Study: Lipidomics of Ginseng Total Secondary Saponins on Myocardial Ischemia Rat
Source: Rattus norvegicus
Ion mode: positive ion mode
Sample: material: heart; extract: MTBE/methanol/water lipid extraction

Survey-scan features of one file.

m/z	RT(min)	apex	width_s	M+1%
413.267	2.91	1.4e3	11	-
837.653	3.42	3.2e3	5	-
453.343	3.49	5.0e3	8	-
702.496	3.82	1.9e3	5	-
416.184	3.94	1.7e3	8	-
696.537	4.11	2.2e3	25	-
702.496	4.13	1.9e3	19	-
680.514	4.24	2.7e3	24	-
702.496	4.51	1.7e3	10	-
407.240	4.88	4.1e3	4	-
809.621	4.90	1.7e3	28	-
680.514	4.97	2.8e3	17	-
927.661	5.10	1.6e3	5	-
927.661	5.29	2.0e3	28	-
696.537	5.36	2.4e3	18	-
752.249	5.80	1.8e3	6	-
809.621	5.96	2.0e3	28	-
594.160	6.08	2.8e3	19	-
720.223	6.10	3.6e3	21	-
788.210	6.12	2.9e3	12	-
696.537	6.12	2.1e3	38	-
927.662	6.21	2.2e3	12	-
667.102	6.39	3.0e3	4	-
816.584	6.39	1.8e3	15	-
425.214	6.41	1.9e3	9	-
703.499	6.41	1.4e3	8	-
590.237	6.44	1.4e3	5	-
402.321	6.48	5.4e3	5	-
680.316	6.53	2.6e3	8	-
663.289	6.55	4.1e3	15	-
684.163	6.55	1.4e3	4	-
676.233	6.57	4.4e3	17	-
657.202	6.59	2.4e3	16	-
677.238	6.62	1.4e3	14	-
928.665	7.10	4.6e3	18	-
696.536	7.10	4.1e3	19	-
620.295	7.12	5.5e3	18	-
452.277	7.13	5.5e3	7	-
516.306	7.27	5.0e3	6	-
452.277	7.32	4.2e3	5	-
574.314	7.33	5.2e3	4	-
646.214	8.80	4.4e3	14	-
791.333	8.85	4.3e3	15	-
706.272	8.94	3.9e3	14	-
550.386	9.37	4.9e3	5	-
827.440	9.43	4.4e3	23	-
539.352	9.48	5.1e3	7	-
713.247	9.59	3.8e3	14	-
738.225	9.71	4.7e3	23	-
810.624	9.79	3.4e3	8	-
827.438	9.89	4.9e3	8	-
712.194	9.89	4.5e3	23	53
668.450	9.94	5.1e3	5	-
510.355	10.06	4.6e3	5	-
705.268	10.16	3.8e3	15	-
816.583	10.22	4.2e3	15	-
502.292	10.37	4.1e3	7	-
590.237	10.61	3.6e3	9	-
441.188	10.63	3.7e3	6	-
581.400	10.84	2.9e3	6	-
969.483	10.87	5.4e3	9	-
945.565	11.15	5.2e3	6	-
896.730	15.08	5.4e3	5	-
792.564	16.86	3.3e3	7	-
429.240	16.91	5.5e3	10	-
816.585	16.92	4.1e3	6	-
863.824	17.37	5.4e3	7	-
803.542	17.39	5.3e3	6	-
787.603	17.70	5.5e3	8	-
768.553	17.88	4.4e3	6	-
811.604	18.11	5.2e3	11	-
454.292	18.21	4.0e3	17	-
681.517	18.26	4.2e3	11	-
768.552	18.45	5.0e3	9	-
804.545	18.48	4.9e3	9	-
681.518	18.94	5.4e3	7	-
815.490	19.05	5.5e3	36	-
794.601	19.05	5.1e3	6	-
811.605	19.07	4.8e3	12	-
792.551	19.10	3.7e3	26	-
638.572	19.16	3.3e3	12	-
792.553	19.47	3.6e3	6	-
905.679	19.55	4.9e3	38	-
426.217	19.83	4.1e3	5	-
703.498	20.07	4.1e3	7	-
454.293	20.14	4.0e3	12	-
792.550	20.14	3.4e3	12	-
717.466	20.43	4.7e3	6	-
430.244	20.62	3.1e3	9	-
638.571	20.65	3.6e3	6	-
927.661	20.81	4.3e3	9	-
717.467	20.83	3.3e3	6	-
435.167	20.84	2.5e3	5	-
794.602	20.96	5.3e3	31	-
454.293	21.09	4.4e3	22	-
426.218	21.10	5.2e3	12	-
681.517	21.15	3.3e3	14	-
810.598	21.18	5.1e3	42	-
414.270	21.18	3.5e3	5	-
463.318	21.28	2.9e3	10	-
794.601	21.31	4.2e3	10	-
447.344	21.31	4.0e3	10	-
430.243	21.31	3.4e3	14	-
792.550	21.33	2.3e3	12	-
414.269	21.68	3.7e3	6	-
404.236	21.81	3.5e3	7	-
426.218	21.97	4.8e3	7	-
819.517	22.15	4.5e3	7	-
454.292	22.17	4.9e3	30	-
905.679	22.20	2.9e3	7	-
792.550	22.25	2.8e3	7	-
447.345	22.28	2.9e3	5	-
717.466	22.28	2.9e3	10	-
681.517	22.47	4.4e3	23	-
810.600	22.55	3.3e3	8	-
442.192	22.70	4.6e3	16	-
414.269	22.85	3.7e3	11	-
414.270	22.98	3.5e3	5	-
804.545	23.04	5.0e3	80	-
426.218	23.24	4.8e3	33	-
681.516	23.38	3.8e3	16	-
717.467	23.46	3.1e3	10	-
414.269	23.64	2.7e3	8	-
794.601	23.71	4.0e3	6	-
